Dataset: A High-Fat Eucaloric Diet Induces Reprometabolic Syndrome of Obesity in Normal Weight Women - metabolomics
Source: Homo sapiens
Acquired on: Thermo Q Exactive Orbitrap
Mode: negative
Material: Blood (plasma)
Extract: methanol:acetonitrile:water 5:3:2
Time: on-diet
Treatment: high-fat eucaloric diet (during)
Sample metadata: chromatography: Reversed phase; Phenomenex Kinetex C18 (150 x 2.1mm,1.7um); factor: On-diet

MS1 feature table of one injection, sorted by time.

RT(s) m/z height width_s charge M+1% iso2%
39 99.044 6.6e4 4 - - -
39 344.075 6.2e4 1 - - -
39 355.136 5.9e4 2 - - -
39 132.065 5.2e4 4 - - -
39 296.099 5.1e4 1 - - -
39 279.981 5.1e4 2 - - -
39 287.086 4.2e4 2 - - -
39 170.043 3.5e4 1 - - -
39 461.086 3.5e4 2 - - -
39 102.055 4.1e5 2 - - -
39 358.115 2.4e5 1 - - -
39 307.115 2.1e5 1 - - -
39 282.120 1.2e5 1 - - -
39 151.060 1.2e5 2 - - -
39 381.102 1.0e5 2 - - -
39 217.048 9.4e4 1 - - -
39 115.002 7.3e4 2 - - -
39 261.059 7.1e4 2 - - -
39 157.036 7.0e4 1 - - -
39 321.081 5.8e4 4 - - -
39 99.990 5.4e4 3 - - -
39 275.018 5.2e4 2 - - -
39 261.979 4.8e4 2 - - -
39 296.992 4.6e4 2 - - -
39 488.035 4.5e4 4 - - -
39 341.109 4.3e4 2 - - -
39 94.003 4.2e4 2 - - -
39 120.019 4.0e4 5 - - -
39 200.053 4.0e4 2 - - -
39 90.008 3.5e4 4 - - -
39 242.052 3.4e4 2 - - -
39 219.045 3.3e4 1 - - -
39 284.980 2.8e4 2 - - -
39 310.126 4.1e5 1 - - -
39 367.105 3.6e5 2 - - -
39 130.061 3.4e5 1 - - -
39 340.161 9.8e4 1 - - -
39 306.167 9.5e4 1 - - -
39 366.109 7.9e4 2 - - -
39 162.076 4.0e4 4 - - -
39 207.051 3.3e4 2 - - -
39 144.029 3.2e4 5 - - -
39 139.000 3.1e4 5 - - -
39 183.027 2.4e4 2 - - -
40 151.039 4.1e5 2 - - -
40 220.119 2.5e5 2 - - -
40 206.103 1.9e5 2 - - -
40 196.074 5.9e4 2 - - -
40 222.098 5.5e4 3 - - -
40 134.896 2.6e4 2 - - -
40 209.066 3.5e5 2 - - -
40 199.037 6.9e4 2 - - -
40 136.039 4.4e4 2 - - -
40 137.023 2.9e5 1 - - -
40 151.025 9.8e4 2 - - -
40 93.033 8.5e4 1 - - -
40 134.027 5.9e4 2 - - -
40 153.030 2.8e4 4 - - -
41 360.131 3.8e5 1 - - -
41 186.113 2.8e5 1 - - -
41 85.039 2.5e5 9 - - -
41 157.086 1.9e5 1 - - -
41 171.102 1.6e5 2 - - -
41 159.102 1.6e5 1 - - -
41 143.070 1.5e5 1 - - -
41 310.151 1.2e5 2 - - -
41 279.039 1.2e5 1 - - -
41 328.107 1.0e5 1 - - -
41 202.048 9.2e4 1 - - -
41 79.956 9.1e4 1 - - -
41 198.075 8.9e4 1 - - -
41 245.078 8.1e4 1 - - -
41 403.069 7.0e4 1 - - -
41 158.892 6.7e4 55 - - -
41 107.049 6.7e4 1 - - -
41 144.066 6.0e4 2 - - -
41 334.126 5.8e4 2 - - -
41 238.025 5.5e4 1 - - -
41 101.932 5.3e4 2 - - -
41 145.086 5.2e4 1 - - -
41 150.039 5.0e4 1 - - -
41 140.009 4.8e4 2 - - -
41 169.086 4.8e4 1 - - -
41 99.055 4.4e4 6 - - -
41 239.023 3.8e4 5 - - -
41 153.066 3.8e4 5 - - -
41 287.994 3.7e4 7 - - -
41 127.075 3.3e4 4 - - -
41 135.044 3.0e4 3 - - -
41 463.094 2.8e4 3 - - -
41 215.009 2.4e4 8 - - -
41 130.943 4.0e5 3 - - -
41 100.932 3.4e5 3 - - -
41 304.000 1.9e5 8 - - -
41 283.994 1.9e5 9 - - -
41 153.016 1.3e5 4 - - -
41 159.893 1.1e5 55 - - -
41 201.038 9.1e4 3 - - -
41 285.003 8.8e4 5 - - -
41 171.047 6.7e4 3 - - -
41 283.030 6.3e4 3 - - -
41 161.099 4.8e4 4 - - -
41 131.943 4.8e4 3 - - -
41 313.053 4.3e4 2 - - -
41 237.015 4.1e4 3 - - -
41 118.898 4.1e4 9 - - -
41 205.052 4.0e4 3 - - -
41 178.972 3.9e4 4 - - -
41 93.000 3.8e4 3 - - -
41 152.886 3.7e4 7 - - -
41 156.022 3.6e4 4 - - -
41 162.066 3.0e4 5 - - -
41 171.946 3.0e4 3 - - -
41 546.040 3.0e4 3 - - -
41 118.968 2.9e4 4 - - -
41 128.971 2.9e4 3 - - -
41 169.017 2.5e4 3 - - -
41 181.000 2.4e4 5 - - -
41 630.993 1.7e4 3 - - -
42 346.011 1.9e5 4 1 11 -
42 143.915 1.9e5 6 - - -
42 381.978 1.8e5 5 1 13 13
42 321.966 1.2e5 3 - - -
42 150.889 1.1e5 7 - - -
42 160.935 1.0e5 5 - - -
42 92.927 5.5e4 5 - - -
42 154.927 4.4e4 5 - - -
42 323.963 3.8e4 4 - - -
42 125.071 3.8e4 5 - - -
42 141.003 3.2e4 5 - - -
42 176.993 3.2e4 3 - - -
42 142.019 2.8e4 3 - - -
42 122.024 2.6e4 45 - - -
42 226.075 2.5e4 5 - - -
42 124.039 2.5e4 45 - - -
42 441.060 2.4e4 2 - - -
42 171.077 2.2e4 4 - - -
42 132.945 2.1e4 4 - - -
42 98.954 2.0e4 16 - - -
42 217.003 1.8e4 10 - - -
42 331.995 7.6e4 5 - - -
42 403.926 6.1e4 6 - - -
42 121.030 6.1e4 4 - - -
42 142.995 5.3e4 4 - - -
42 129.066 3.8e4 8 - - -
42 81.044 2.4e4 5 - - -
42 118.950 2.3e4 8 - - -
42 96.055 2.3e4 6 - - -
42 252.039 2.1e4 2 - - -
42 329.031 1.5e5 5 1 10 -
42 138.986 3.4e4 5 - - -
42 159.938 2.9e4 5 - - -
42 109.994 2.6e4 5 - - -
42 108.055 2.3e4 6 - - -
42 92.973 2.0e4 47 - - -
42 144.998 1.6e4 7 - - -
43 176.043 1.1e5 9 - - -
43 212.020 3.9e4 5 - - -
43 325.982 3.6e4 4 - - -
43 187.010 3.4e4 11 - - -
43 316.890 3.1e4 4 - - -
43 155.058 2.0e4 6 - - -
43 142.061 1.8e4 18 - - -
43 133.051 1.7e4 5 - - -
43 183.077 1.7e4 5 - - -
43 166.957 1.5e4 4 - - -
43 160.051 1.5e4 2 - - -
43 238.913 1.9e4 4 - - -
44 144.974 2.3e4 5 - - -
44 74.960 5.1e4 10 - - -
44 198.954 4.0e4 5 - - -
44 148.988 7.4e4 5 - - -
44 186.973 4.6e4 6 - - -
44 403.960 2.4e4 4 - - -
44 134.959 2.2e4 9 - - -
44 214.939 1.9e4 34 - - -
44 187.072 1.7e4 10 - - -
44 151.889 1.6e4 3 - - -
44 184.967 1.6e4 3 - - -
45 76.969 2.6e5 46 - - -
45 96.976 1.3e5 5 - - -
45 160.061 5.4e4 9 - - -
45 217.854 5.2e4 17 - - -
45 133.922 2.5e4 14 - - -
45 236.992 2.5e4 12 - - -
45 214.859 2.4e4 17 - - -
45 200.858 2.3e4 16 - - -
45 152.970 2.3e4 8 - - -
45 216.853 2.2e5 17 - - -
45 195.905 2.1e5 16 1 10 -
45 196.902 3.9e4 15 - - -
45 168.910 2.7e4 10 - - -
45 210.921 2.6e4 42 - - -
46 127.977 1.7e4 36 - - -
46 96.976 1.1e5 2 - - -
47 192.911 6.2e4 41 - - -
47 180.965 1.5e4 16 - - -
47 461.965 1.9e4 15 - - -
48 294.831 7.8e4 15 1 32 -
48 210.900 1.6e4 16 - - -
48 96.976 1.2e5 4 - - -
49 132.922 2.1e5 15 - - -
49 222.976 2.9e4 18 - - -
49 208.070 1.7e4 8 - - -
49 168.077 3.4e5 13 1 7 -
49 116.923 5.4e4 8 - - -
49 130.956 3.8e4 42 - - -
49 230.916 1.9e4 39 - - -
49 100.924 1.5e4 28 - - -
50 174.946 1.1e5 29 - - -
50 174.886 4.4e4 19 - - -
53 118.926 2.5e5 17 - - -
53 212.002 1.6e5 8 - - -
53 186.113 2.9e4 10 - - -
53 208.961 2.0e4 26 - - -
57 117.066 5.9e4 39 - - -
57 174.055 2.7e4 11 - - -
58 131.035 1.5e4 5 - - -
58 153.018 3.9e4 5 - - -
58 83.026 1.6e4 9 - - -
61 116.924 6.8e4 11 - - -
62 100.998 1.9e5 3 - - -
62 99.990 2.8e4 22 - - -
62 80.000 1.7e4 8 - - -
62 124.014 4.7e4 42 - - -
62 271.941 2.7e4 41 - - -
63 203.001 3.5e4 5 - - -
63 156.040 3.2e4 37 - - -
63 104.024 3.5e4 33 - - -
63 67.029 2.5e4 42 - - -
63 149.035 2.3e4 14 - - -
63 167.057 1.9e4 27 - - -
63 161.011 1.7e4 32 - - -
64 133.051 2.9e4 20 - - -
64 206.944 1.8e4 38 - - -
64 187.062 1.4e4 29 - - -
64 127.014 5.3e4 39 - - -
64 196.885 3.0e4 42 - - -
64 159.040 2.3e4 44 - - -
64 161.913 2.1e4 31 - - -
64 196.905 1.8e4 32 - - -
64 292.892 1.6e4 31 - - -
64 177.041 1.6e4 20 - - -
64 117.931 1.6e4 31 - - -
64 132.019 1.5e4 32 - - -
64 240.871 5.3e4 45 - - -
64 242.873 2.8e4 34 - - -
64 208.934 2.4e4 38 - - -
64 236.870 2.2e4 43 - - -
64 162.030 1.7e4 34 - - -
64 173.046 1.7e4 25 - - -
64 146.045 1.6e4 21 - - -
64 205.073 1.6e4 33 - - -
64 172.964 1.5e4 23 - - -
66 132.953 1.7e4 31 - - -
67 122.035 2.3e5 38 1 6 -
67 165.041 5.3e4 12 - - -
67 243.909 3.8e4 36 - - -
67 234.872 3.1e4 44 - - -
67 144.922 3.0e4 40 - - -
67 107.043 3.0e4 41 - - -
67 142.025 2.7e4 45 - - -
67 113.071 2.3e4 14 - - -
67 232.059 2.3e4 13 - - -
67 239.871 2.3e4 43 - - -
67 131.035 2.3e4 9 - - -
67 180.041 2.2e4 33 - - -
67 160.051 2.2e4 22 - - -
67 136.014 2.2e4 31 - - -
67 147.030 1.8e4 12 - - -
67 214.072 1.6e4 11 - - -
67 189.077 1.5e4 26 - - -
67 141.029 7.1e4 40 - - -
67 220.960 3.8e4 42 - - -
67 141.985 3.7e4 32 - - -
67 107.035 3.2e4 22 - - -
67 109.003 2.4e4 45 - - -
67 158.056 1.6e4 19 - - -
67 134.046 1.5e4 30 - - -
69 135.030 2.9e4 35 - - -
69 171.040 1.8e4 39 - - -
72 232.925 9.6e4 37 - - -
72 238.870 4.4e4 45 - - -
72 114.030 3.6e4 34 - - -
72 154.025 1.9e4 39 - - -
72 110.974 1.9e4 30 - - -
72 79.956 1.8e4 16 - - -
72 77.968 1.8e4 42 - - -
72 115.002 1.7e4 6 - - -
72 233.924 1.6e4 27 - - -
72 189.010 1.6e4 15 - - -
72 187.014 1.5e4 5 - - -
72 221.067 1.5e4 4 - - -
72 221.958 3.5e4 46 - - -
72 310.902 2.7e4 31 - - -
72 204.063 2.3e4 9 - - -
72 147.044 2.2e4 13 - - -
72 92.032 1.7e4 31 - - -
72 157.051 1.6e4 26 - - -
73 260.060 1.8e4 13 - - -
74 188.006 1.6e4 14 - - -
74 211.919 2.1e4 13 - - -
75 154.946 2.6e5 41 - - -
75 173.957 2.2e5 41 1 16 -
75 111.019 2.1e5 45 - - -
75 96.976 1.4e5 34 - - -
75 90.018 9.1e4 34 - - -
75 88.003 8.5e4 36 - - -
75 232.979 7.9e4 42 - - -
75 158.938 7.8e4 40 - - -
75 93.008 6.2e4 37 - - -
75 156.998 6.2e4 45 - - -
75 97.003 5.9e4 33 - - -
75 156.004 4.0e4 32 - - -
75 234.920 3.8e4 26 - - -
75 96.983 3.8e4 46 - - -
75 237.871 3.5e4 46 - - -
75 256.846 3.2e4 41 - - -
75 149.060 3.0e4 12 - - -
75 114.038 2.9e4 31 - - -
75 237.007 2.8e4 7 - - -
75 197.903 2.7e4 26 - - -
75 177.967 2.7e4 45 - - -
75 130.013 2.7e4 32 - - -
75 69.016 2.5e4 41 - - -
75 160.938 2.2e4 37 - - -
75 94.040 2.1e4 30 - - -
75 104.017 2.0e4 30 - - -
75 288.899 1.9e4 39 - - -
75 275.881 1.8e4 30 - - -
75 121.003 1.8e4 35 - - -
75 177.077 1.7e4 31 - - -
75 157.024 1.7e4 36 - - -
75 145.024 1.7e4 15 - - -
75 136.936 1.6e4 32 - - -
75 138.018 1.6e4 39 - - -
75 144.040 1.6e4 31 - - -
75 147.067 1.5e4 38 - - -
75 137.054 1.5e4 35 - - -
75 85.003 3.6e5 42 - - -
75 95.979 2.3e5 46 - - -
75 174.954 1.6e5 42 - - -
75 115.014 6.9e4 40 - - -
75 112.003 5.1e4 30 - - -
75 107.049 3.2e4 14 - - -
75 139.014 3.1e4 31 - - -
75 122.974 2.8e4 48 - - -
75 236.971 2.7e4 44 - - -
75 155.946 2.6e4 41 - - -
75 66.008 2.6e4 32 - - -
75 106.013 2.4e4 34 - - -
75 99.027 2.4e4 23 - - -
75 140.034 2.2e4 13 - - -
75 157.005 2.2e4 43 - - -
75 142.982 2.2e4 33 - - -
75 156.943 1.9e4 42 - - -
75 123.030 1.7e4 35 - - -
75 293.892 1.6e4 30 - - -
75 207.942 1.5e4 38 - - -
75 163.952 1.5e4 39 - - -
76 161.893 6.2e4 53 - - -
76 131.035 2.0e4 3 - - -
76 87.027 2.0e4 38 - - -
77 257.925 5.1e4 41 - - -
77 116.938 1.7e4 15 - - -
79 80.000 1.9e4 23 - - -
79 131.035 1.5e4 2 - - -
81 94.982 2.7e4 6 - - -
81 290.894 1.5e4 14 - - -
81 169.908 3.3e4 43 - - -
81 118.941 3.2e4 32 - - -
81 134.895 2.3e4 6 - - -
83 131.035 1.7e4 10 - - -
83 116.923 5.6e4 7 - - -
83 94.982 2.8e4 4 - - -
84 174.920 2.5e4 3 - - -
84 136.969 2.2e4 8 - - -
84 273.883 1.7e4 28 - - -
84 314.928 1.7e4 26 - - -
85 272.884 7.1e4 27 - - -
85 254.907 3.0e4 18 - - -
85 196.869 1.6e4 2 - - -
85 216.888 1.5e4 6 - - -
85 156.954 2.0e5 3 - - -
85 100.984 1.9e5 5 - - -
85 194.939 1.6e5 16 - - -
85 240.945 1.4e5 4 - - -
85 156.920 1.3e5 16 - - -
85 178.902 1.0e5 3 - - -
85 138.909 9.0e4 17 - - -
85 254.961 8.6e4 16 - - -
85 200.944 7.9e4 3 - - -
85 152.938 7.3e4 5 - - -
85 178.962 6.8e4 5 - - -
85 122.966 5.6e4 3 - - -
85 222.927 4.8e4 3 - - -
85 244.875 4.4e4 3 - - -
85 166.956 4.0e4 3 - - -
85 234.932 3.9e4 3 - - -
85 116.961 3.8e4 9 - - -
